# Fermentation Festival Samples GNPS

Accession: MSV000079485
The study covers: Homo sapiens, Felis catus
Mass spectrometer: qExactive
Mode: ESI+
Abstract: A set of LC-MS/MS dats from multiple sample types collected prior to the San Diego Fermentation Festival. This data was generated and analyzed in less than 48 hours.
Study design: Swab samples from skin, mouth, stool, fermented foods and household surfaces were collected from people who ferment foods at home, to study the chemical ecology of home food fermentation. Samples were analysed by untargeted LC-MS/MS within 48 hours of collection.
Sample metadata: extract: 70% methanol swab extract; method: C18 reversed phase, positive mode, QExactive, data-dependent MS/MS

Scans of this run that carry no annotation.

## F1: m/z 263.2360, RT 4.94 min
[109.1014] 52
[121.1013] 29
[123.1169] 30
[133.1011] 33
[135.1167] 24
[147.1167] 28
[149.1322] 25
[161.1322] 30
[245.2260] 100
[263.2365] 88

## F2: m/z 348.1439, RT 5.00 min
[105.0337] 17
[121.0285] 26
[149.0596] 100
[165.0544] 90

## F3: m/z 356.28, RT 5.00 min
[109.1014] 34
[128.1435] 29
[154.1225] 93
[169.1220] 70
[172.1330] 100
[196.1330] 40
[261.2209] 27
[279.2314] 52
[296.2578] 100
[356.2791] 79

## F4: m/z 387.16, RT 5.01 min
[136.9213] 11
[154.9319] 29
[172.9426] 77
[190.9531] 51
[305.1069] 4
[323.1194] 28
[341.1300] 100
[359.1406] 11

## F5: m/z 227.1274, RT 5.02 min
[107.0858] 14
[109.1014] 9
[125.0962] 51
[135.0803] 7
[143.1065] 3
[153.0911] 4
[153.1275] 4
[171.1015] 9
[189.1119] 32
[227.1274] 100

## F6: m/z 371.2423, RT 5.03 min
[107.0858] 18
[109.1014] 20
[125.0961] 100
[127.1117] 42
[135.0802] 9
[153.0905] 5
[171.1013] 22
[189.1118] 35
[227.1274] 11
[371.2376] 12

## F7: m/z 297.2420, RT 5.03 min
[107.0857] 46
[109.1014] 100
[121.1013] 67
[123.1169] 53
[125.0961] 37
[127.1117] 57
[135.1167] 75
[153.1270] 40
[261.2207] 53
[279.2313] 71

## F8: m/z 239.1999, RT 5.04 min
[109.1014] 100
[119.0856] 27
[121.1013] 35
[123.1169] 50
[133.1011] 34
[137.1323] 30
[147.1167] 38
[193.1951] 23
[203.1793] 85
[221.1898] 40

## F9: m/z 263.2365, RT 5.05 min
[109.1014] 50
[119.0856] 24
[121.1012] 33
[123.1168] 27
[133.1012] 35
[135.1166] 25
[147.1167] 29
[161.1323] 30
[245.2260] 100
[263.2365] 94

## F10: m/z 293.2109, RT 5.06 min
[121.1012] 11
[127.1117] 14
[149.0960] 38
[151.1116] 11
[163.1114] 26
[179.1428] 52
[223.1325] 16
[247.2052] 48
[275.2000] 26
[293.2105] 100

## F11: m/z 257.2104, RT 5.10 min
[107.0857] 74
[109.1015] 92
[119.0857] 35
[121.1014] 47
[123.1169] 69
[133.1011] 60
[137.1324] 53
[147.1166] 47
[203.1793] 100
[211.2054] 38

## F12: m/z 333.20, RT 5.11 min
[105.0337] 12
[106.0371] 7
[109.1015] 10
[110.1047] 6
[121.1012] 5
[149.0596] 100
[150.0629] 90
[262.2239] 6
[280.2355] 9
[333.2032] 53

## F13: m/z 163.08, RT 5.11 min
[105.0337] 43
[116.9663] 17
[119.0492] 100
[139.9819] 70

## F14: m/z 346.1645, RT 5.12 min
[105.0338] 8
[119.0492] 22
[149.0596] 73
[163.0752] 100

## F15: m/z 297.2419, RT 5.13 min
[107.0858] 50
[109.1014] 84
[121.1013] 100
[123.1169] 58
[135.1167] 66
[141.1273] 34
[149.1324] 46
[233.2262] 29
[261.2210] 49
[279.2315] 67

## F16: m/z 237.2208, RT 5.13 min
[107.0858] 37
[109.1014] 43
[121.1013] 71
[123.1169] 35
[135.1167] 77
[137.1324] 23
[149.1323] 59
[163.1479] 39
[219.2105] 96
[237.2208] 100

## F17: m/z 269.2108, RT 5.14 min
[107.0858] 12
[109.1014] 29
[119.0855] 10
[121.1013] 17
[127.1116] 19
[135.1168] 17
[141.0908] 100
[149.1322] 12
[155.1065] 32
[251.2001] 19

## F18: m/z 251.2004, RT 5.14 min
[107.0859] 22
[109.1015] 57
[111.0808] 20
[121.1011] 26
[123.1169] 20
[135.1167] 37
[137.0961] 30
[141.0908] 100
[151.1114] 29
[251.2004] 45

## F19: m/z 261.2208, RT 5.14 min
[121.1012] 19
[131.0853] 13
[135.1165] 19
[145.1009] 20
[147.1164] 15
[149.0232] 38
[161.1317] 14
[163.1116] 16
[243.2107] 56
[261.2209] 100

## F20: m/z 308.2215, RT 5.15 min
[107.0860] 9
[109.1014] 4
[125.0962] 12
[135.0804] 5
[138.1277] 6
[153.0908] 6
[164.1068] 37
[192.1380] 100
[262.2160] 13
[290.2110] 58

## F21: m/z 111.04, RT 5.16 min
[110.7629] 2
[111.0441] 45
[111.0806] 100

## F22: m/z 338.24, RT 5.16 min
[107.0491] 2
[109.0647] 3
[110.0683] 2
[123.1170] 2
[153.1656] 1
[225.0525] 3
[226.0552] 3
[317.1302] 3
[338.2376] 100

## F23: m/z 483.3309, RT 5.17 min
[123.0805] 85
[125.0961] 33
[189.1118] 35
[287.1998] 20
[383.2934] 21
[401.3044] 54
[419.3146] 51
[429.2992] 100
[447.3095] 56
[465.3211] 20

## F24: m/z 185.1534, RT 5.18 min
[107.0858] 47
[111.0807] 26
[114.9563] 27
[116.9719] 30
[121.1014] 42
[125.0960] 23
[139.1117] 24
[149.1327] 64
[167.1428] 30
[185.1533] 100

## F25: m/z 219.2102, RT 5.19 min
[107.0858] 35
[109.1013] 20
[121.1012] 50
[123.1171] 17
[135.1167] 60
[137.1325] 9
[149.1322] 49
[163.1479] 29
[177.1637] 9
[219.2100] 100

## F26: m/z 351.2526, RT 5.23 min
[107.0857] 38
[109.1014] 29
[113.0597] 30
[133.1010] 31
[147.1168] 23
[149.0597] 22
[151.1115] 100
[161.1324] 26
[165.1272] 20
[277.2155] 56

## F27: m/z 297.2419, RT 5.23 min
[107.0857] 70
[109.1014] 100
[121.1013] 82
[123.1170] 45
[135.0804] 41
[135.1167] 92
[149.1323] 54
[243.2107] 53
[261.2207] 58
[279.2311] 85

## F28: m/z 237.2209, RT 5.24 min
[107.0857] 37
[109.1013] 48
[121.1012] 77
[123.1168] 41
[135.1167] 73
[137.1324] 23
[149.1323] 56
[163.1478] 37
[219.2103] 100
[237.2208] 96

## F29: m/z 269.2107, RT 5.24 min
[107.0857] 53
[109.1013] 55
[121.1012] 100
[123.1169] 34
[135.1167] 70
[139.1115] 54
[149.1321] 30
[155.1429] 33
[205.1947] 79
[223.2050] 56

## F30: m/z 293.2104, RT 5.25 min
[107.0857] 23
[125.0960] 40
[149.0959] 59
[151.1115] 30
[163.1115] 46
[165.1273] 24
[179.1428] 100
[247.2051] 44
[275.2001] 58
[293.2101] 98

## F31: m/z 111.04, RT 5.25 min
[102.9324] 100

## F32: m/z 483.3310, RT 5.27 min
[109.0650] 63
[125.0960] 11
[321.2416] 11
[383.2935] 13
[401.3043] 70
[411.2885] 20
[419.3148] 61
[429.2991] 100
[447.3092] 51
[465.3201] 12

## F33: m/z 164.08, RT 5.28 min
[105.0338] 43
[106.0371] 100
[164.0786] 52

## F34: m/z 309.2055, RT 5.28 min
[107.0857] 27
[109.1014] 22
[153.0910] 19
[165.0907] 77
[171.1014] 22
[179.1063] 100
[193.1220] 33
[245.1895] 39
[263.2000] 31
[291.1947] 57

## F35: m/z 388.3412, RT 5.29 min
[102.0552] 5
[114.0915] 8
[132.1018] 100
[150.1122] 5
[283.2625] 81
[340.2836] 5
[388.3421] 20

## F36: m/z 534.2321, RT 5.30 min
[105.0337] 65
[106.0370] 10
[149.0596] 100
[163.0750] 32
[193.0857] 15
[227.1272] 8
[311.2211] 8
[503.1373] 28
[504.1399] 26
[505.1453] 7

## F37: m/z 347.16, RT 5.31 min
[105.0337] 92
[106.0370] 29
[155.0674] 33
[163.0754] 44
[164.0792] 27
[165.0800] 16
[166.0831] 6
[235.0337] 82
[291.0956] 100
[291.1229] 7

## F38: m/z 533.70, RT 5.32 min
[105.0337] 100
[106.0370] 7
[163.0751] 52
[164.0786] 5
[197.0118] 10
[362.1270] 7
[381.0997] 4
[399.1114] 4
[503.1367] 76
[504.1398] 28

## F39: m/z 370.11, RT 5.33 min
[105.0337] 100
[163.0751] 53
[235.0047] 10
[253.0154] 14
[357.0414] 6

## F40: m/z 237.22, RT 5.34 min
[107.0858] 33
[109.1014] 48
[121.1012] 66
[123.1168] 39
[135.1167] 76
[137.1323] 24
[149.1323] 66
[163.1478] 37
[219.2103] 100
[237.2209] 93

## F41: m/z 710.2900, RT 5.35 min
[105.0336] 46
[106.0373] 7
[163.0755] 68
[164.0788] 22
[273.1880] 6
[365.1369] 38
[366.1390] 100
[367.1414] 98
[368.1449] 42
[404.8627] 7

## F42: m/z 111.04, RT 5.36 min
[111.0442] 50
[111.0807] 100
[111.0919] 23

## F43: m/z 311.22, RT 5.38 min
[107.0858] 11
[109.1014] 7
[121.1014] 8
[123.1170] 8
[125.0597] 9
[135.0802] 12
[141.1272] 25
[247.2052] 100
[275.2003] 13
[293.2110] 15

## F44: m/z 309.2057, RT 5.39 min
[109.1014] 4
[125.0597] 7
[127.1118] 4
[147.0803] 5
[179.1063] 9
[193.1221] 11
[245.1895] 100
[263.2000] 10
[291.1948] 28
[309.2064] 5

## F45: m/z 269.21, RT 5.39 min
[107.0858] 37
[109.1013] 35
[121.1012] 100
[123.1168] 31
[135.1167] 71
[149.1323] 28
[205.1948] 57
[215.1789] 30
[223.2049] 16
[233.1893] 23

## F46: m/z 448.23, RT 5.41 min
[105.0338] 32
[149.0596] 47
[163.0751] 100

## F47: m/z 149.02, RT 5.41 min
[105.0338] 100
[149.0233] 25

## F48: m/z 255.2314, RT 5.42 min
[107.0858] 69
[109.1014] 49
[111.0807] 39
[121.1013] 86
[125.0961] 42
[135.1168] 100
[139.1116] 46
[149.1323] 87
[163.1480] 58
[219.2102] 85

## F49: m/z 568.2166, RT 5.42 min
[105.0337] 13
[149.0595] 100
[193.0857] 13

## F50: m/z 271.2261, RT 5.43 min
[107.0858] 22
[109.1014] 45
[113.0963] 100
[121.1011] 18
[123.1168] 23
[127.1117] 23
[133.1012] 24
[147.1163] 20
[217.1947] 30
[225.2214] 17

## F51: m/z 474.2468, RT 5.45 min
[105.0337] 72
[149.0596] 68
[163.0751] 15
[247.1318] 24
[265.0151] 13
[265.1426] 21
[283.0255] 27
[291.1592] 39
[387.1504] 100
[405.1609] 73

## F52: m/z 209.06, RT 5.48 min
[105.0338] 100
[179.0008] 15
[197.0118] 61

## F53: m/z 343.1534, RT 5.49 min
[105.0337] 100
[106.0370] 59
[107.0392] 16
[163.0751] 81
[164.0785] 87
[165.0808] 61

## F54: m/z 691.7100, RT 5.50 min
[105.0338] 8
[107.0867] 5
[125.0953] 5
[163.0751] 11
[189.1119] 5
[283.1138] 7
[349.1447] 100
[365.1349] 8
[367.1549] 52
[556.9922] 5

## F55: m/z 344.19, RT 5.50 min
[105.0337] 100
[106.0371] 52
[163.0751] 97
[164.0785] 96

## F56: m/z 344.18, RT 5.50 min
[105.0338] 100
[106.0371] 54
[163.0751] 94
[164.0786] 97

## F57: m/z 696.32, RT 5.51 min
[105.0338] 42
[163.0752] 74
[164.0786] 21
[253.0157] 13
[311.0572] 16
[334.1561] 10
[335.1658] 85
[336.1691] 100
[353.1765] 39
[354.1796] 37

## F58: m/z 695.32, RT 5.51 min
[105.0338] 21
[163.0751] 45
[253.0154] 8
[293.0468] 7
[311.0569] 16
[333.1506] 9
[335.1662] 100
[353.1768] 37
[397.0737] 7
[509.2546] 6

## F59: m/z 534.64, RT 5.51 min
[105.0338] 100
[106.0371] 23
[163.0752] 68
[164.0786] 22
[372.3105] 17
[381.0998] 23
[382.1033] 21
[503.1368] 37
[504.1401] 54
[505.1423] 34

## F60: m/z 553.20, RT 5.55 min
[233.0780] 3
[333.0937] 42
[431.1668] 28
[553.2035] 100
